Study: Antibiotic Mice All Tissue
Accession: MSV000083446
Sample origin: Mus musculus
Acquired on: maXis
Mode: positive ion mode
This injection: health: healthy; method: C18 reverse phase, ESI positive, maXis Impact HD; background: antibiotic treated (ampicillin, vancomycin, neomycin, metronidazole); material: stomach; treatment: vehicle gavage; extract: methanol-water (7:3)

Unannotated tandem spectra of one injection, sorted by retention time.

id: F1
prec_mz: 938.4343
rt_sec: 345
m_z: [152.0707, 153.0757, 220.0323, 311.2557, 434.2706, 452.2782, 512.2858, 530.2115, 530.2897, 531.2884, 560.2973, 578.3135, 596.3117, 938.4366]
rel_int: [599, 206, 196, 323, 134, 107, 127, 114, 1000, 248, 329, 373, 118, 132]

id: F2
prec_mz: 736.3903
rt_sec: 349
m_z: [106.0663, 122.0585, 140.0681, 152.0710, 188.0905, 220.0373, 276.0605, 381.2660, 410.2651, 488.2762, 489.2788, 490.2915, 518.2908, 536.2976]
rel_int: [101, 75, 137, 363, 120, 194, 202, 105, 75, 1000, 267, 140, 194, 72]

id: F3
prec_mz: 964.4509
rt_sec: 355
m_z: [152.0714, 337.2683, 478.3010, 556.2335, 556.3011, 557.3016, 558.3098, 586.3109, 587.3110, 604.3282, 622.3302, 640.3590, 766.3743, 964.4601]
rel_int: [265, 231, 202, 106, 1000, 274, 141, 311, 103, 304, 107, 164, 97, 233]

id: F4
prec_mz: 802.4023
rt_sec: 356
m_z: [152.0700, 220.0368, 250.0472, 268.0578, 286.0732, 337.2733, 338.2769, 430.1242, 448.1174, 556.2894, 557.3041, 586.3054, 604.3289, 766.3963]
rel_int: [64, 455, 39, 109, 40, 1000, 206, 66, 39, 93, 57, 39, 35, 34]

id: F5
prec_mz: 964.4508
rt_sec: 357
m_z: [152.0686, 337.2762, 338.2757, 478.2919, 538.2965, 556.3020, 557.3075, 586.3153, 604.3239, 622.3378, 640.3461, 766.3797, 802.3907, 964.4504]
rel_int: [280, 410, 117, 165, 124, 1000, 436, 363, 262, 83, 81, 96, 71, 190]

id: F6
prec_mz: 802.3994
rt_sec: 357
m_z: [152.0756, 188.0892, 220.0378, 250.0450, 263.2364, 268.0597, 337.2746, 338.2764, 339.2786, 448.1147, 466.1298, 490.2870, 556.3052, 557.3101]
rel_int: [43, 45, 403, 61, 47, 54, 1000, 302, 63, 36, 34, 43, 151, 55]

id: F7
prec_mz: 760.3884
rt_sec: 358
m_z: [152.0703, 170.0888, 184.0734, 188.0974, 220.0385, 350.1462, 437.1926, 438.1945, 514.2355, 514.2926, 515.3008, 518.2856, 562.3227, 724.3475]
rel_int: [352, 90, 148, 102, 339, 88, 546, 197, 103, 1000, 248, 87, 109, 95]

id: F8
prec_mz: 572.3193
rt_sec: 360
m_z: [106.0657, 122.0610, 123.0640, 134.0616, 140.0717, 152.0695, 170.0823, 188.0916, 206.1053, 220.0341, 256.2612, 276.0628, 488.2725, 489.2847]
rel_int: [65, 486, 59, 81, 197, 357, 71, 1000, 99, 352, 64, 275, 320, 116]

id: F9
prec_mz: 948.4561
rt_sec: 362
m_z: [136.0775, 152.0720, 207.1071, 263.1427, 294.0755, 468.3102, 490.3105, 540.2485, 540.3049, 541.3156, 570.3144, 588.3267, 750.3721, 948.4536]
rel_int: [83, 222, 94, 72, 178, 150, 78, 90, 1000, 230, 352, 108, 100, 136]

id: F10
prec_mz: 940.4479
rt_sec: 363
m_z: [104.1041, 184.0735, 313.2734, 468.3078, 469.3130, 470.2596, 470.3103, 490.2783, 491.3050, 512.2028, 532.3000, 922.4242, 936.6239, 937.6121]
rel_int: [178, 279, 154, 1000, 821, 75, 184, 144, 77, 113, 122, 93, 135, 99]

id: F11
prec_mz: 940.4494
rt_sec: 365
m_z: [152.0699, 313.2733, 454.2928, 468.3088, 514.2914, 532.3034, 533.3094, 562.3167, 580.3251, 581.3282, 598.3384, 616.3456, 742.3765, 940.4517]
rel_int: [142, 263, 155, 91, 110, 1000, 253, 210, 245, 78, 93, 74, 103, 201]

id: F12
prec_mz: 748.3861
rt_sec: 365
m_z: [122.0584, 152.0713, 170.0827, 188.0907, 206.1026, 220.0354, 276.0650, 424.2769, 437.1930, 502.2916, 503.2967, 504.3051, 532.3072, 550.3248]
rel_int: [150, 264, 93, 156, 109, 211, 218, 122, 195, 1000, 364, 93, 176, 97]

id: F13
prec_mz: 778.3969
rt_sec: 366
m_z: [152.0704, 220.0367, 250.0474, 268.0573, 313.2728, 314.2766, 315.2787, 430.1099, 448.1234, 466.1290, 532.3018, 580.3184]
rel_int: [70, 295, 40, 80, 1000, 224, 37, 55, 30, 37, 163, 41]

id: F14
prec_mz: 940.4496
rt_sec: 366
m_z: [152.0691, 220.0367, 313.2731, 314.2788, 454.2939, 514.2939, 532.3046, 533.3073, 562.3142, 563.3168, 580.3260, 581.3290, 616.3489, 940.4488]
rel_int: [153, 61, 308, 75, 124, 98, 1000, 276, 216, 63, 216, 67, 50, 77]

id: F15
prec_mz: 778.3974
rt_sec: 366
m_z: [152.0700, 220.0358, 250.0446, 268.0555, 313.2726, 314.2775, 532.3016, 533.3044, 580.3270]
rel_int: [65, 371, 58, 55, 1000, 172, 112, 69, 46]

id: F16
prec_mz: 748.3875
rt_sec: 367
m_z: [122.0567, 129.1032, 140.0687, 152.0675, 184.0720, 188.0892, 220.0298, 276.0613, 350.1422, 502.2955, 503.2908, 504.3047, 532.3057, 550.3167]
rel_int: [166, 85, 197, 151, 178, 146, 165, 246, 103, 1000, 294, 74, 132, 98]

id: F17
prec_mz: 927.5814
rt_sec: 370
m_z: [152.0708, 184.0719, 452.2735, 474.2575, 500.3094, 512.2063, 516.3096, 517.3024, 518.3220, 519.3243, 520.3382, 564.3130, 708.3803, 709.3732]
rel_int: [49, 202, 58, 172, 40, 43, 202, 70, 1000, 389, 87, 43, 41, 46]

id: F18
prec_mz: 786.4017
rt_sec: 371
m_z: [104.1040, 122.0602, 134.0644, 140.0687, 152.0712, 220.0334, 276.0656, 350.1455, 417.2337, 462.3017, 476.3061, 540.3069, 541.3124, 570.3165]
rel_int: [117, 131, 70, 75, 183, 213, 149, 107, 72, 125, 240, 1000, 335, 174]

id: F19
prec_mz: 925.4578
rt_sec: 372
m_z: [152.0704, 294.0737, 438.2973, 516.3082, 517.3106, 518.3185, 546.3182, 547.3215, 564.3289, 565.3342, 582.3378, 600.3505, 726.3817, 925.4598]
rel_int: [190, 73, 180, 1000, 321, 64, 221, 81, 231, 73, 39, 53, 54, 42]

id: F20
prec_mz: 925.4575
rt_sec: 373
m_z: [152.0713, 294.0728, 438.2977, 439.3029, 516.3083, 517.3123, 518.3156, 546.3203, 547.3194, 564.3273, 565.3295, 582.3416, 600.3499, 726.3829]
rel_int: [133, 73, 151, 37, 1000, 259, 60, 232, 74, 190, 62, 38, 33, 39]

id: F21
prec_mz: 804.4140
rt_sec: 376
m_z: [104.1062, 152.0743, 166.0582, 184.0751, 220.0369, 221.0388, 268.0539, 339.2877, 340.2939, 341.2940, 350.1503, 457.2175, 516.2942, 558.3192]
rel_int: [53, 59, 37, 33, 515, 45, 41, 1000, 248, 56, 38, 34, 32, 100]

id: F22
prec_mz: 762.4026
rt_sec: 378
m_z: [122.0608, 140.0706, 152.0692, 188.0930, 220.0377, 350.1476, 393.2607, 394.2611, 500.3125, 516.3063, 518.3215, 519.3242, 548.3312, 566.3438]
rel_int: [127, 180, 441, 153, 136, 214, 628, 133, 160, 416, 1000, 217, 105, 137]

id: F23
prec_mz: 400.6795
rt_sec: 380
m_z: [154.9427, 188.0897, 192.9571, 206.1052, 210.9668, 221.9869, 228.9790, 239.9919, 244.9750, 252.9804, 270.9896, 305.9919, 308.0241, 350.1362]
rel_int: [253, 1000, 347, 262, 451, 301, 649, 217, 224, 429, 721, 295, 246, 407]

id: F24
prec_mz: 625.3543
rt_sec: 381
m_z: [122.0589, 134.0587, 140.0691, 152.0703, 188.0921, 206.0993, 220.0351, 276.0604, 477.9993, 540.0131, 540.3083, 541.0139, 622.0299, 623.0331]
rel_int: [294, 73, 135, 180, 410, 79, 227, 180, 79, 120, 350, 92, 1000, 463]

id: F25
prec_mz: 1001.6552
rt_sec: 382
m_z: [104.1065, 184.0726, 185.0730, 480.3438, 481.3466, 482.3241, 483.3287, 520.3398, 521.3422, 522.3466, 1001.6581]
rel_int: [49, 725, 41, 111, 34, 489, 124, 1000, 406, 73, 173]

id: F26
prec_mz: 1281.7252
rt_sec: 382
m_z: [184.0731, 480.3493, 482.3247, 520.3385, 521.3414, 522.3388, 558.3209, 768.3991, 786.3956, 804.4152, 805.4149, 806.4137]
rel_int: [116, 39, 154, 1000, 294, 55, 69, 33, 50, 627, 285, 48]

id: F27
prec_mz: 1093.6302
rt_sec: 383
m_z: [184.0741, 480.3416, 482.3212, 520.3387, 521.3409, 532.3027, 580.3213, 581.3257, 598.3381, 599.3405, 616.3447, 617.3484, 618.3516]
rel_int: [67, 97, 144, 105, 42, 111, 150, 60, 133, 42, 1000, 327, 71]

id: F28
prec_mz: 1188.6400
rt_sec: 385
m_z: [532.3004, 580.3231, 581.3250, 598.3359, 599.3357, 616.3452, 617.3479, 618.3443]
rel_int: [105, 86, 65, 140, 45, 1000, 297, 52]

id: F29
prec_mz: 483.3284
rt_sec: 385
m_z: [86.0965, 104.1068, 105.1088, 124.9999, 184.0732, 185.0762, 480.3483]
rel_int: [46, 273, 37, 146, 1000, 83, 33]

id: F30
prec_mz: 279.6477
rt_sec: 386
m_z: [86.0954, 104.1078, 112.9910, 124.9987, 136.9314, 154.9399, 162.9410, 172.9537, 180.9597, 184.0721, 192.9597, 198.9626, 216.9780, 228.9773]
rel_int: [77, 504, 141, 109, 88, 71, 91, 78, 112, 1000, 77, 140, 161, 100]

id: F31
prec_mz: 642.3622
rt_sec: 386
m_z: [97.0598, 111.1189, 135.1155, 152.0717, 188.0935, 220.0350, 286.0636, 339.2246, 339.2902, 340.2926, 341.2944]
rel_int: [45, 77, 54, 45, 55, 235, 43, 47, 1000, 289, 39]

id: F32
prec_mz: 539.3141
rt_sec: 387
m_z: [86.0965, 104.1064, 146.9819, 184.0728, 240.0988, 337.2735, 483.1872, 483.2466, 484.2483, 502.3262, 539.3152]
rel_int: [42, 667, 41, 32, 39, 45, 49, 1000, 70, 75, 41]

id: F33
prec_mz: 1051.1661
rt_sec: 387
m_z: [104.1071, 184.0697, 478.2687, 520.3362, 521.3560, 522.3490, 542.3256, 543.3245, 544.2787, 544.3337, 569.3097, 1039.6729, 1040.6732, 1041.6874]
rel_int: [48, 44, 42, 1000, 172, 85, 369, 97, 49, 131, 40, 366, 265, 51]

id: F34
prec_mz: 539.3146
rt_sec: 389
m_z: [86.0972, 104.1063, 146.9834, 184.0705, 337.2715, 483.2477, 484.2527, 502.3161]
rel_int: [31, 478, 62, 57, 56, 1000, 62, 33]

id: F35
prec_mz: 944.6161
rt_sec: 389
m_z: [104.1072, 184.0758, 185.0696, 313.2753, 314.2756, 483.2756, 502.3275, 503.3400, 520.3386, 521.2923, 521.3511, 522.3458]
rel_int: [149, 230, 48, 81, 45, 33, 78, 31, 1000, 51, 411, 53]

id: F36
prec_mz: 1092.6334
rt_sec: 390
m_z: [104.1077, 184.0722, 520.3391, 521.3439, 522.3466]
rel_int: [58, 111, 1000, 277, 108]

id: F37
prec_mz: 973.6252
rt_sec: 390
m_z: [104.1078, 146.0606, 184.0694, 282.1874, 454.3332, 468.3394, 469.3503, 488.2386, 520.2753, 520.3373, 521.3455, 522.3422, 542.3171, 590.3485]
rel_int: [235, 48, 81, 45, 79, 265, 58, 44, 46, 1000, 459, 138, 62, 77]

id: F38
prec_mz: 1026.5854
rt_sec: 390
m_z: [104.1074, 184.0710, 313.2736, 314.2751, 454.2913, 455.2929, 468.3466, 508.3443, 520.2238, 520.2654, 520.3408, 521.3494, 522.3507, 542.3250]
rel_int: [124, 113, 1000, 186, 364, 54, 51, 54, 37, 68, 798, 200, 59, 90]

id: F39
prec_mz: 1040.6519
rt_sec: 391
m_z: [104.1026, 184.0749, 462.3044, 463.3122, 468.2906, 468.3460, 469.3411, 470.3358, 520.3348, 521.3414, 530.3267, 531.2725, 543.3188, 1040.6609]
rel_int: [139, 168, 68, 95, 124, 1000, 309, 62, 576, 124, 60, 64, 57, 96]

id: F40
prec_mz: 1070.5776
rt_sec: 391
m_z: [313.2717, 326.2743, 393.2397, 466.3389, 468.2556, 468.3446, 469.3488, 470.3470, 480.2719, 481.2782, 498.2814, 499.2815, 500.2928, 600.3393]
rel_int: [157, 33, 49, 47, 35, 1000, 262, 62, 79, 51, 215, 70, 32, 31]

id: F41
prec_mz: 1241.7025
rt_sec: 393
m_z: [516.3128, 558.3189, 564.3298, 582.3479, 600.3503, 601.3549, 602.3592, 606.3408, 607.3434, 624.3508, 625.3572, 642.3624, 643.3643, 644.3638]
rel_int: [58, 54, 106, 73, 569, 184, 38, 68, 40, 74, 39, 1000, 309, 82]

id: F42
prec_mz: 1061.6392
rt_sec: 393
m_z: [104.1065, 466.3276, 467.3309, 516.3082, 517.3174, 564.3312, 565.3330, 582.3423, 600.3514, 601.3583]
rel_int: [34, 1000, 135, 175, 58, 127, 37, 71, 398, 101]

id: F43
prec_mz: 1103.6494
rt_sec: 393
m_z: [184.0728, 466.3274, 467.3345, 497.3426, 508.3393, 516.3087, 558.3173, 564.3313, 582.3364, 600.3533, 606.3401, 624.3552, 642.3577, 643.3630]
rel_int: [100, 1000, 225, 81, 249, 198, 104, 177, 114, 253, 109, 74, 611, 132]

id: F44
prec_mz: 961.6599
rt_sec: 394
m_z: [104.1072, 184.0729, 185.0754, 454.2929, 466.3285, 467.3321, 468.3405, 496.3388, 497.3424, 498.3421, 961.6607]
rel_int: [47, 740, 48, 61, 1000, 267, 94, 951, 264, 43, 289]

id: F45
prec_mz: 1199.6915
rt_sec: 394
m_z: [184.0760, 454.2884, 496.3372, 497.3403, 516.3095, 517.3060, 564.3286, 565.3310, 582.3407, 583.3418, 600.3500, 601.3533, 602.3472, 991.6716]
rel_int: [141, 44, 554, 135, 217, 57, 141, 61, 172, 52, 1000, 309, 55, 68]

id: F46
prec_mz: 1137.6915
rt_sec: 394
m_z: [184.0724, 185.0785, 454.2920, 496.3388, 497.3426, 498.3427]
rel_int: [385, 37, 93, 1000, 321, 39]

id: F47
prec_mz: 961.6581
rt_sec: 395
m_z: [104.1055, 184.0726, 313.2735, 314.2792, 436.2816, 454.2917, 455.2931, 466.3289, 467.3337, 496.3391, 506.3564, 507.3627, 508.3407, 961.6548]
rel_int: [104, 435, 568, 81, 240, 1000, 272, 342, 100, 400, 315, 94, 100, 106]

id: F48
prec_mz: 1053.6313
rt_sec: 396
m_z: [313.2742, 436.2786, 454.2917, 455.2934, 516.3083, 517.3119, 546.3188, 564.3301, 565.3292, 582.3369, 583.3444, 600.3492, 601.3522, 602.3524]
rel_int: [162, 107, 639, 174, 489, 154, 77, 286, 64, 224, 55, 1000, 317, 75]

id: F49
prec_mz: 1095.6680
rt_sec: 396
m_z: [184.0755, 313.2826, 496.3388, 497.3477, 498.2906, 498.3392, 558.3137, 559.3187, 606.3355, 624.3494, 625.3527, 642.3618, 643.3621, 644.3613]
rel_int: [225, 34, 653, 196, 34, 43, 186, 48, 113, 196, 70, 1000, 360, 72]

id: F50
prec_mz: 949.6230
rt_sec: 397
m_z: [184.0728, 185.0773, 313.2718, 436.2818, 454.2953, 496.3398, 497.3428]
rel_int: [806, 31, 63, 34, 124, 1000, 232]

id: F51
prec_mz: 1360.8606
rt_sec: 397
m_z: [313.2696, 436.2825, 454.2929, 455.2941, 600.3439, 664.3385, 907.4019, 907.5760, 908.4794, 908.5824, 909.5867, 910.5862, 1360.8601]
rel_int: [60, 30, 949, 258, 37, 34, 37, 1000, 44, 447, 121, 35, 32]

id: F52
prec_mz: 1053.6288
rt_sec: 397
m_z: [206.1004, 313.2737, 436.2839, 454.2922, 455.2959, 516.3078, 517.3132, 546.3185, 564.3287, 565.3371, 582.3421, 583.3436, 600.3506, 601.3568]
rel_int: [64, 219, 167, 626, 146, 703, 145, 74, 223, 79, 220, 57, 1000, 234]

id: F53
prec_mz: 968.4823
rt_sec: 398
m_z: [152.0700, 220.0370, 341.3027, 455.2987, 482.3192, 516.3141, 518.3148, 542.3187, 560.3293, 561.3380, 590.3529, 609.3745, 644.3721, 968.4916]
rel_int: [125, 89, 206, 63, 176, 61, 79, 150, 1000, 316, 160, 68, 72, 84]

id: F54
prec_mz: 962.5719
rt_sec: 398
m_z: [184.0815, 216.0648, 313.2731, 314.2755, 339.2874, 340.2948, 393.2457, 436.2863, 450.2945, 454.2951, 455.2976, 480.3094, 481.3031, 496.3447]
rel_int: [73, 69, 595, 153, 535, 165, 83, 339, 84, 1000, 210, 124, 73, 62]

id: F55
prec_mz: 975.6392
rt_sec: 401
m_z: [104.1070, 184.0735, 496.3427, 497.3422]
rel_int: [108, 77, 1000, 198]

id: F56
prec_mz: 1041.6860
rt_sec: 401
m_z: [104.1076, 184.0701, 478.3341, 496.3399, 497.3401, 498.3455, 546.2693, 546.3544, 547.3560, 548.3618, 560.3807, 599.4408, 649.4542, 1041.6862]
rel_int: [179, 97, 54, 1000, 247, 83, 42, 936, 237, 54, 35, 42, 41, 476]

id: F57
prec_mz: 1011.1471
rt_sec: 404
m_z: [104.1071, 480.3089, 481.3187, 496.3441, 497.3479, 518.3239, 519.3275, 520.3398, 522.3546, 523.3156, 523.3589, 534.3080, 534.3613, 604.3297]
rel_int: [196, 155, 79, 1000, 318, 773, 160, 118, 311, 62, 120, 62, 223, 69]

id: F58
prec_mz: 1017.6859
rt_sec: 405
m_z: [104.1075, 184.0733, 496.3387, 497.3420, 498.3450, 518.3214, 520.3423, 522.3535, 523.3583, 524.3582, 1017.6830]
rel_int: [70, 729, 1000, 291, 47, 33, 37, 888, 285, 50, 427]

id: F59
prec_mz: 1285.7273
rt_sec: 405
m_z: [438.2987, 439.3010, 480.3112, 481.3062, 560.3278, 561.3343, 770.4172, 788.4164, 806.3036, 806.4285, 807.4337, 808.4395, 814.3932, 850.4200]
rel_int: [63, 81, 167, 72, 144, 40, 99, 155, 39, 1000, 360, 87, 39, 101]

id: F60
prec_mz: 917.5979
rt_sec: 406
m_z: [266.2830, 339.2890, 340.2921, 419.2571, 420.2850, 438.2976, 439.3016, 462.2984, 463.3023, 480.3083, 481.3128, 482.3185]
rel_int: [35, 466, 115, 52, 44, 527, 119, 216, 50, 1000, 263, 46]

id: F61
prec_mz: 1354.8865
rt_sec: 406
m_z: [438.2989, 439.2986, 480.3080, 481.3106, 482.3125, 496.3374, 497.3431, 522.3536, 523.3624, 875.5879, 876.5948, 917.6004, 918.6008, 919.5998]
rel_int: [1000, 222, 643, 187, 44, 110, 37, 110, 38, 349, 167, 686, 374, 81]

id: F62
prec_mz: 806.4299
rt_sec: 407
m_z: [106.0673, 122.0588, 152.0726, 170.0802, 184.0730, 267.2907, 341.3062, 342.3058, 438.2956, 560.3408, 561.3403, 590.3389, 608.3715, 610.3539]
rel_int: [123, 197, 230, 131, 162, 129, 867, 212, 766, 1000, 338, 253, 120, 128]

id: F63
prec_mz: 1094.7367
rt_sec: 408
m_z: [438.2976, 439.3011, 440.3028, 875.5894, 876.5910]
rel_int: [1000, 262, 38, 178, 91]

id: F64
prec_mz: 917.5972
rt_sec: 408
m_z: [216.0611, 266.2826, 284.2932, 339.2878, 340.2915, 419.2460, 420.2879, 438.2983, 439.3033, 460.2800, 462.2982, 463.2978, 480.3085, 481.3102]
rel_int: [48, 110, 121, 329, 106, 46, 101, 1000, 140, 56, 199, 63, 741, 149]

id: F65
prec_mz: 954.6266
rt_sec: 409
m_z: [104.1061, 184.0726, 438.2969, 439.3036, 518.3210, 522.3558, 523.3599]
rel_int: [84, 128, 169, 31, 36, 1000, 34]

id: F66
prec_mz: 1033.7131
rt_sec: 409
m_z: [104.1067, 184.0771, 258.1092, 259.1158, 480.3451, 481.3397, 512.3676, 522.3553, 523.3550, 524.3563, 544.3336, 545.3367, 546.3405, 1033.7222]
rel_int: [205, 93, 885, 72, 282, 114, 47, 1000, 291, 54, 177, 122, 72, 184]

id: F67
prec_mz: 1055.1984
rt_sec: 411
m_z: [104.1088, 482.3606, 483.3651, 522.3579, 523.3605, 524.2877, 524.3578, 544.3339, 545.3427, 546.3463, 614.3591, 1043.6896, 1044.6912, 1045.6953]
rel_int: [106, 92, 39, 1000, 271, 32, 69, 214, 34, 37, 37, 211, 138, 40]

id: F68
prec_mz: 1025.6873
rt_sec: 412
m_z: [104.1064, 480.3415, 481.3484, 482.3589, 485.2629, 486.2679, 502.3218, 504.3384, 505.3378, 544.3346, 545.3421, 546.3475, 1023.6793, 1025.6965]
rel_int: [437, 89, 54, 61, 61, 60, 197, 489, 77, 1000, 347, 81, 136, 140]

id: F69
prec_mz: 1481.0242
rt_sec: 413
m_z: [104.1087, 480.3410, 481.3596, 522.3405, 523.3639, 959.6838, 960.6813, 961.6823, 1001.6023, 1001.6874, 1002.6901, 1003.6404, 1003.7006, 1481.0338]
rel_int: [112, 505, 73, 167, 137, 420, 333, 146, 75, 1000, 585, 79, 101, 117]

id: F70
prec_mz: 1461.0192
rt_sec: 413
m_z: [104.1051, 480.3466, 481.3388, 496.3366, 522.3499, 583.4448, 959.6800, 960.6874, 961.6912, 962.7037, 1001.6896, 1002.7051, 1003.6782, 1461.0341]
rel_int: [61, 496, 79, 55, 87, 67, 1000, 518, 216, 129, 322, 215, 64, 121]

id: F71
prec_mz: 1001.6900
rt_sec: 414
m_z: [104.1058, 184.0728, 480.3430, 481.3468, 482.3553, 520.3390, 522.3536, 523.3566, 524.3624, 1001.6904]
rel_int: [92, 61, 1000, 309, 109, 40, 923, 290, 56, 369]

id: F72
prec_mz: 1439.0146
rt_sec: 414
m_z: [480.3445, 481.3483, 482.3541, 510.3675, 522.3478, 583.4328, 959.6822, 960.6832, 961.6902, 962.7125, 975.6656, 1001.6959, 1439.0288]
rel_int: [540, 109, 64, 30, 34, 41, 1000, 488, 169, 54, 47, 37, 49]

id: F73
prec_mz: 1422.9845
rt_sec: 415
m_z: [480.3454, 481.3463, 482.3516, 496.3400, 497.3412, 502.3259, 522.3532, 959.6837, 960.6824, 961.6876, 962.6923]
rel_int: [1000, 186, 87, 93, 34, 31, 55, 707, 362, 134, 77]

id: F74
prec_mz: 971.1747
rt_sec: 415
m_z: [313.2757, 464.3133, 480.3438, 481.3474, 482.3509, 483.3626, 496.3406, 502.3308, 503.3396, 504.3424, 506.3239, 510.3549, 511.3572, 959.6865]
rel_int: [51, 111, 1000, 280, 126, 58, 115, 196, 65, 107, 147, 266, 59, 52]

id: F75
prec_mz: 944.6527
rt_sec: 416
m_z: [104.1069, 464.3139, 480.3435, 481.3478, 482.3550]
rel_int: [30, 61, 1000, 278, 109]

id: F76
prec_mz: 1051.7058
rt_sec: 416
m_z: [104.1045, 184.0690, 240.1079, 480.3467, 481.3506, 482.3582, 502.3282, 504.3441, 570.3496, 572.3734, 573.3710, 574.3813, 675.4635, 1051.7097]
rel_int: [167, 65, 31, 1000, 243, 164, 37, 33, 41, 941, 250, 57, 33, 365]

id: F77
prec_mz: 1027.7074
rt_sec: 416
m_z: [104.1065, 184.0475, 184.0724, 480.3419, 481.3420, 482.3519, 502.3243, 510.3510, 518.3253, 522.3552, 544.3392, 545.3429, 548.3738, 1027.6985]
rel_int: [302, 184, 756, 1000, 191, 140, 199, 134, 101, 416, 648, 411, 474, 153]

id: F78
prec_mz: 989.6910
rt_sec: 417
m_z: [104.1080, 184.0737, 480.3448, 481.3437, 482.3690, 496.3354, 502.3296, 503.3310, 506.3365, 507.2640, 510.3535, 511.3523, 522.3546, 523.3563]
rel_int: [250, 133, 942, 288, 219, 329, 868, 161, 145, 147, 426, 136, 1000, 248]

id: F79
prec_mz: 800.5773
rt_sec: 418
m_z: [86.0971, 104.1070, 443.2515, 444.2556, 445.2696, 502.3275, 503.3285, 504.3406, 505.3480]
rel_int: [32, 298, 414, 51, 58, 1000, 215, 198, 46]

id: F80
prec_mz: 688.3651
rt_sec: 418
m_z: [124.0411, 150.0537, 152.0686, 166.0499, 167.0502, 168.0627, 184.0607, 196.0588, 214.0699, 215.0746, 232.0812, 250.0937, 341.3041, 342.3070]
rel_int: [58, 90, 77, 869, 79, 59, 100, 584, 1000, 143, 333, 66, 797, 133]

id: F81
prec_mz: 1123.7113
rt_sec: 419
m_z: [480.3449, 481.3478, 482.3585, 608.3544, 644.3830]
rel_int: [1000, 344, 159, 30, 112]

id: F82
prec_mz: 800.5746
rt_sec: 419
m_z: [104.1054, 443.2548, 444.2661, 445.2686, 446.2700, 502.3254, 503.3276, 504.3427, 505.3377]
rel_int: [213, 379, 76, 145, 41, 1000, 244, 322, 54]

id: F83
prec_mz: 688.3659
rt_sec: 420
m_z: [106.0666, 120.0426, 166.0504, 167.0526, 168.0628, 184.0610, 196.0606, 197.0615, 214.0708, 215.0697, 232.0822, 341.3049, 342.3074, 604.3273]
rel_int: [61, 148, 937, 113, 65, 173, 681, 69, 1000, 104, 295, 875, 127, 83]

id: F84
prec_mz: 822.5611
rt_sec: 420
m_z: [104.1068, 341.3065, 355.3275, 443.2529, 444.2558, 445.2675, 471.2853, 473.2668, 474.2624, 502.3266, 503.3283, 504.3313, 530.3580, 532.3387]
rel_int: [251, 31, 31, 384, 79, 37, 79, 48, 35, 1000, 379, 128, 226, 146]

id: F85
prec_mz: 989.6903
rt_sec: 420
m_z: [104.1070, 184.0725, 480.3440, 481.3495, 482.3585, 496.3409, 508.3783, 509.3812, 510.3557, 511.3593, 987.7184, 989.6960]
rel_int: [120, 55, 1000, 240, 128, 40, 430, 100, 666, 154, 69, 228]

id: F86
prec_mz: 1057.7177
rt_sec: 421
m_z: [104.1069, 184.0735, 506.3607, 508.3755, 509.3822, 510.3551, 511.3592, 530.3611, 532.3365, 548.3707, 549.3748, 550.3751, 1055.7406, 1057.7200]
rel_int: [139, 68, 45, 460, 141, 779, 208, 38, 46, 1000, 364, 62, 153, 486]

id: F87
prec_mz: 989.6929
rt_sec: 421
m_z: [104.1075, 184.0720, 480.3441, 481.3465, 482.3560, 496.3410, 506.3616, 508.3746, 509.3773, 510.3560, 511.3579, 548.3739, 987.7118, 989.6982]
rel_int: [138, 86, 1000, 291, 144, 69, 38, 328, 79, 670, 201, 96, 52, 181]

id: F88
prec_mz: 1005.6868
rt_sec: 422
m_z: [104.1072, 184.0710, 480.3438, 496.3391, 497.3482, 506.3606, 508.3763, 509.3838, 510.3548, 511.3584, 522.3616, 548.3750, 570.3316, 1005.6873]
rel_int: [348, 156, 416, 1000, 323, 126, 390, 109, 884, 280, 116, 221, 110, 228]

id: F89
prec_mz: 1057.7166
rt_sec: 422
m_z: [104.1074, 184.0749, 454.3062, 506.3626, 507.3736, 508.3716, 509.3778, 510.3548, 511.3577, 530.3585, 548.3674, 549.3760, 1055.7524, 1057.7274]
rel_int: [155, 92, 64, 194, 78, 337, 83, 299, 133, 73, 1000, 242, 72, 244]

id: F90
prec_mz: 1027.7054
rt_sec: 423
m_z: [104.1052, 184.0751, 480.3399, 481.3511, 482.3122, 482.3695, 508.3810, 522.3553, 528.3397, 548.3683, 549.3723, 570.3478, 583.4401, 1027.7037]
rel_int: [345, 128, 729, 376, 86, 112, 102, 240, 85, 1000, 311, 107, 90, 368]

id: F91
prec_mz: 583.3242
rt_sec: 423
m_z: [95.0844, 98.9837, 109.0274, 123.1190, 155.0112, 156.0128, 157.0141, 184.0741, 258.1099, 267.2722, 341.3066, 342.3061, 397.3678, 558.0172]
rel_int: [95, 232, 95, 46, 1000, 57, 41, 496, 49, 57, 398, 101, 57, 54]
